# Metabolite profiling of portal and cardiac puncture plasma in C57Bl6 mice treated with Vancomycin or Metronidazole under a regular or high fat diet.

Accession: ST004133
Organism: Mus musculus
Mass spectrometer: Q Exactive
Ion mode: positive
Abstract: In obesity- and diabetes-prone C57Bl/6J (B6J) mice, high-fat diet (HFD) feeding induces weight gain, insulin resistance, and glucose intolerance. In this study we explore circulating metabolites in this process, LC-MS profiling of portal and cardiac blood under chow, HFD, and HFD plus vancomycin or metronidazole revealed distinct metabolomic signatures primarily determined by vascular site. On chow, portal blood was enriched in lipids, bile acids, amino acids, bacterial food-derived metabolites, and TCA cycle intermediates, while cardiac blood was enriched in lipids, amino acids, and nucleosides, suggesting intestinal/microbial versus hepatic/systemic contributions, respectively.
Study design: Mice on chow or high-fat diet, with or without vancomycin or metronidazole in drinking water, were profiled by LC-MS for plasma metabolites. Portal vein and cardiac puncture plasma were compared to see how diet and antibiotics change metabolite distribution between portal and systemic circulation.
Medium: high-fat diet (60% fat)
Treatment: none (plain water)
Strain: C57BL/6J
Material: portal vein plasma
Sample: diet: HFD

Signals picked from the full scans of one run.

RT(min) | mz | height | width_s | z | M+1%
4.24 | 336.050 | 8.7e5 | 47 | - | -
4.24 | 709.066 | 7.5e5 | 47 | - | -
4.24 | 497.057 | 4.9e5 | 45 | - | -
4.24 | 450.045 | 2.7e5 | 43 | - | -
4.25 | 209.054 | 1.7e6 | 13 | - | -
4.25 | 179.044 | 4.9e5 | 13 | - | -
4.25 | 393.048 | 3.7e5 | 45 | - | -
4.27 | 217.103 | 6.7e5 | 11 | - | -
4.27 | 715.057 | 1.4e6 | 45 | - | -
4.27 | 340.044 | 1.4e6 | 48 | - | -
4.27 | 216.085 | 1.1e6 | 15 | - | -
4.27 | 446.051 | 1.0e6 | 46 | - | -
4.27 | 444.054 | 9.3e5 | 44 | - | -
4.27 | 155.044 | 6.7e5 | 13 | - | -
4.27 | 342.042 | 5.7e5 | 47 | - | -
4.27 | 196.125 | 5.6e5 | 13 | - | -
4.27 | 248.093 | 5.2e5 | 9 | - | -
4.27 | 212.148 | 4.2e5 | 12 | - | -
4.27 | 154.060 | 3.8e5 | 10 | - | -
4.27 | 287.042 | 3.6e5 | 37 | - | -
4.28 | 264.088 | 4.0e5 | 9 | 1 | 12
4.28 | 164.037 | 3.9e5 | 9 | - | -
4.28 | 184.059 | 3.3e5 | 15 | 1 | 12
4.28 | 181.036 | 1.8e5 | 29 | - | -
4.28 | 198.075 | 2.1e5 | 11 | - | -
4.30 | 338.047 | 1.7e6 | 47 | - | -
4.30 | 285.045 | 5.9e5 | 46 | - | -
4.30 | 389.053 | 1.9e5 | 42 | - | -
4.30 | 168.065 | 1.4e5 | 10 | - | -
4.31 | 554.053 | 1.7e5 | 28 | - | -
4.31 | 448.048 | 6.6e5 | 47 | - | -
4.31 | 186.075 | 3.5e5 | 11 | - | -
4.32 | 130.158 | 1.1e6 | 18 | - | -
4.32 | 177.042 | 5.6e5 | 46 | - | -
4.32 | 138.054 | 4.5e5 | 10 | - | -
4.32 | 242.064 | 1.9e5 | 10 | - | -
4.32 | 166.085 | 1.4e5 | 7 | - | -
4.33 | 179.039 | 5.8e5 | 47 | - | -
4.33 | 283.048 | 3.7e5 | 45 | - | -
4.33 | 714.058 | 2.2e5 | 29 | - | -
4.33 | 286.101 | 1.9e5 | 10 | - | -
4.34 | 286.074 | 5.4e5 | 9 | 1 | 6
4.34 | 552.057 | 2.0e5 | 29 | - | -
4.35 | 463.339 | 3.2e5 | 11 | - | -
4.35 | 118.085 | 3.7e5 | 5 | - | -
4.36 | 492.862 | 1.7e5 | 10 | - | -
4.37 | 222.147 | 1.7e5 | 6 | - | -
4.37 | 153.040 | 2.2e5 | 9 | - | -
4.37 | 463.841 | 2.0e5 | 8 | 2 | 29
4.37 | 285.080 | 1.4e5 | 9 | - | -
4.38 | 253.163 | 3.6e5 | 8 | - | -
4.38 | 521.381 | 2.2e5 | 9 | 2 | 65
4.39 | 492.360 | 3.1e5 | 9 | 1 | 23
4.39 | 434.319 | 2.8e5 | 10 | - | -
4.39 | 173.066 | 2.4e5 | 7 | - | -
4.40 | 102.066 | 3.2e5 | 1 | - | -
4.40 | 263.101 | 1.4e5 | 12 | - | -
4.40 | 551.058 | 1.4e5 | 24 | - | -
4.40 | 93.036 | 3.3e5 | 1 | - | -
4.40 | 270.189 | 1.5e5 | 7 | - | -
4.41 | 302.068 | 3.3e5 | 12 | 1 | 6
4.42 | 74.096 | 1.7e6 | 22 | - | -
4.42 | 130.158 | 1.4e6 | 7 | - | -
4.43 | 553.055 | 1.9e5 | 27 | - | -
4.43 | 328.230 | 2.1e5 | 9 | 1 | 20
4.44 | 127.111 | 5.6e5 | 13 | 1 | 10
4.44 | 712.061 | 1.9e5 | 30 | - | -
4.46 | 102.127 | 3.3e5 | 8 | - | -
4.46 | 102.066 | 1.6e6 | 6 | 1 | 4
4.46 | 93.036 | 1.5e6 | 6 | - | -
4.46 | 474.203 | 4.2e5 | 4 | 1 | 25
4.47 | 121.071 | 2.0e6 | 5 | 1 | 3
4.47 | 274.120 | 4.6e5 | 7 | 1 | 12
4.48 | 130.158 | 1.5e6 | 2 | - | -
4.49 | 214.154 | 1.8e5 | 5 | 1 | 20
4.51 | 386.272 | 1.7e5 | 10 | 1 | 21
4.52 | 302.068 | 5.1e5 | 8 | 1 | 7
4.52 | 543.395 | 2.5e5 | 8 | 2 | 55
4.52 | 550.625 | 2.1e5 | 3 | 1 | 45
4.53 | 74.096 | 2.4e6 | 6 | - | -
4.53 | 130.049 | 7.9e5 | 3 | - | -
4.54 | 102.127 | 4.6e5 | 5 | - | -
4.54 | 164.037 | 1.5e5 | 8 | - | -
4.55 | 485.353 | 3.3e5 | 8 | 2 | 53
4.55 | 80.947 | 1.5e5 | 27 | - | -
4.55 | 214.084 | 2.1e5 | 11 | - | -
4.55 | 514.875 | 1.7e5 | 7 | 2 | 38
4.55 | 203.051 | 1.4e5 | 8 | - | -
4.56 | 130.049 | 1.0e6 | 2 | - | -
4.57 | 144.981 | 3.6e5 | 17 | - | -
4.57 | 514.374 | 3.0e5 | 9 | 1 | 22
4.57 | 220.018 | 5.3e5 | 8 | - | -
4.58 | 158.044 | 3.8e5 | 6 | - | -
4.59 | 74.096 | 2.4e6 | 4 | - | -
4.59 | 176.054 | 9.5e5 | 6 | - | -
4.59 | 85.028 | 4.6e5 | 9 | 1 | 6
4.59 | 134.044 | 4.3e5 | 5 | - | -
4.59 | 456.332 | 2.7e5 | 9 | 1 | 16
4.59 | 162.075 | 2.7e5 | 9 | - | -
4.59 | 146.979 | 2.2e5 | 19 | - | -
4.59 | 222.015 | 2.1e5 | 7 | - | -
4.59 | 97.028 | 2.1e5 | 9 | - | -
4.59 | 228.106 | 1.4e5 | 6 | - | -
4.60 | 190.070 | 8.1e5 | 7 | 1 | 8
4.60 | 140.106 | 5.0e5 | 10 | 1 | 10
4.60 | 172.059 | 2.0e5 | 7 | - | -
4.60 | 233.040 | 1.6e5 | 7 | - | -
4.60 | 74.096 | 2.3e6 | 1 | - | -
4.61 | 198.096 | 1.0e6 | 8 | 1 | 7
4.61 | 83.060 | 7.3e5 | 8 | - | -
4.61 | 145.049 | 4.4e5 | 9 | 1 | 8
4.61 | 276.072 | 2.2e5 | 6 | - | -
4.61 | 102.127 | 5.8e5 | 9 | - | -
4.61 | 127.038 | 3.7e5 | 11 | 1 | 8
4.61 | 210.096 | 1.5e5 | 8 | - | -
4.62 | 130.158 | 2.4e6 | 9 | 1 | 9
4.62 | 180.086 | 5.7e5 | 8 | 1 | 10
4.62 | 79.021 | 5.0e5 | 8 | - | -
4.62 | 285.088 | 5.0e5 | 7 | 1 | 13
4.62 | 261.088 | 3.5e5 | 26 | - | -
4.62 | 118.049 | 3.4e5 | 5 | - | -
4.62 | 262.072 | 3.0e5 | 9 | 1 | 10
4.62 | 261.129 | 1.7e5 | 29 | - | -
4.62 | 427.311 | 1.6e5 | 9 | - | -
4.62 | 186.221 | 2.9e5 | 10 | 1 | 15
4.62 | 76.039 | 2.4e5 | 6 | - | -
4.62 | 122.096 | 2.3e5 | 10 | - | -
4.62 | 536.262 | 2.1e5 | 3 | 1 | 25
4.62 | 228.267 | 1.8e5 | 10 | - | -
4.63 | 126.021 | 2.9e5 | 1 | - | -
4.63 | 171.185 | 1.6e5 | 18 | - | -
4.63 | 304.297 | 1.4e6 | 8 | 1 | 23
4.63 | 332.328 | 9.3e5 | 7 | 1 | 23
4.63 | 262.178 | 4.4e5 | 21 | - | -
4.63 | 522.283 | 1.9e5 | 4 | 1 | 33
4.64 | 385.271 | 2.7e5 | 3 | - | -
4.64 | 154.016 | 2.3e5 | 2 | - | -
4.65 | 531.307 | 2.0e6 | 4 | 1 | 32
4.65 | 482.290 | 1.8e6 | 3 | 1 | 35
4.65 | 514.280 | 1.6e6 | 3 | 1 | 27
4.65 | 226.036 | 5.6e5 | 2 | - | -
4.65 | 198.042 | 2.9e5 | 2 | - | -
4.65 | 594.427 | 1.9e5 | 6 | 1 | 25
4.65 | 450.264 | 1.7e5 | 3 | - | -
4.65 | 126.021 | 1.8e6 | 3 | - | -
4.65 | 515.312 | 5.5e5 | 3 | - | -
4.65 | 339.287 | 5.0e5 | 2 | 1 | 27
4.65 | 497.300 | 3.2e5 | 2 | - | -
4.65 | 478.259 | 3.1e5 | 3 | 1 | 27
4.65 | 361.271 | 2.9e5 | 3 | 1 | 23
4.65 | 308.292 | 2.2e5 | 2 | 1 | 26
4.65 | 240.070 | 1.6e5 | 2 | - | -
4.66 | 538.278 | 1.5e6 | 4 | 1 | 32
4.66 | 168.032 | 1.5e6 | 2 | 1 | 5
4.66 | 282.277 | 8.3e5 | 2 | 1 | 17
4.66 | 337.271 | 5.4e5 | 3 | 1 | 26
4.66 | 248.093 | 4.4e5 | 3 | 1 | 14
4.66 | 83.060 | 9.3e5 | 3 | 1 | 6
4.66 | 310.308 | 2.1e5 | 2 | 1 | 26
4.66 | 214.077 | 1.5e5 | 11 | - | -
4.67 | 706.145 | 1.9e5 | 6 | - | -
4.67 | 158.026 | 1.2e6 | 7 | - | -
4.67 | 565.406 | 2.9e5 | 5 | - | -
4.67 | 180.031 | 1.7e5 | 2 | - | -
4.67 | 561.353 | 1.5e6 | 3 | - | -
4.68 | 240.179 | 5.1e5 | 5 | - | -
4.68 | 536.888 | 2.4e5 | 4 | - | -
4.68 | 196.153 | 2.1e5 | 1 | - | -
4.68 | 143.153 | 2.0e5 | 3 | - | -
4.69 | 81.025 | 1.9e6 | 1 | - | -
4.69 | 562.356 | 4.7e5 | 3 | - | -
4.69 | 240.150 | 3.0e5 | 3 | - | -
4.69 | 150.054 | 1.9e5 | 3 | - | -
4.69 | 256.173 | 9.1e5 | 5 | - | -
4.69 | 137.045 | 4.7e5 | 5 | - | -
4.69 | 507.366 | 3.2e5 | 5 | - | -
4.69 | 377.142 | 3.0e5 | 3 | - | -
4.69 | 232.098 | 2.3e5 | 2 | - | -
4.70 | 163.059 | 4.2e5 | 2 | - | -
4.70 | 139.053 | 7.3e5 | 2 | - | -
4.70 | 259.073 | 5.9e5 | 4 | - | -
4.70 | 168.064 | 5.3e5 | 8 | - | -
4.71 | 697.203 | 1.0e6 | 2 | - | -
4.71 | 284.204 | 7.2e5 | 3 | - | -
4.71 | 295.166 | 5.4e5 | 5 | - | -
4.71 | 180.085 | 5.3e5 | 2 | - | -
4.71 | 536.386 | 6.3e5 | 2 | - | -
4.71 | 130.060 | 2.3e5 | 2 | - | -
4.72 | 218.047 | 1.1e6 | 2 | - | -
4.72 | 698.206 | 6.2e5 | 2 | - | -
4.74 | 139.053 | 1.0e6 | 2 | - | -
4.75 | 161.026 | 7.7e5 | 7 | - | -
4.76 | 160.084 | 8.3e5 | 2 | - | -
4.76 | 101.003 | 2.4e6 | 1 | - | -
4.76 | 160.145 | 3.3e5 | 11 | - | -
4.79 | 157.027 | 2.0e6 | 3 | - | -
4.79 | 462.263 | 1.4e6 | 2 | - | -
4.79 | 83.016 | 1.1e6 | 5 | - | -
4.79 | 160.086 | 9.2e5 | 2 | - | -
4.79 | 640.359 | 8.5e5 | 4 | - | -
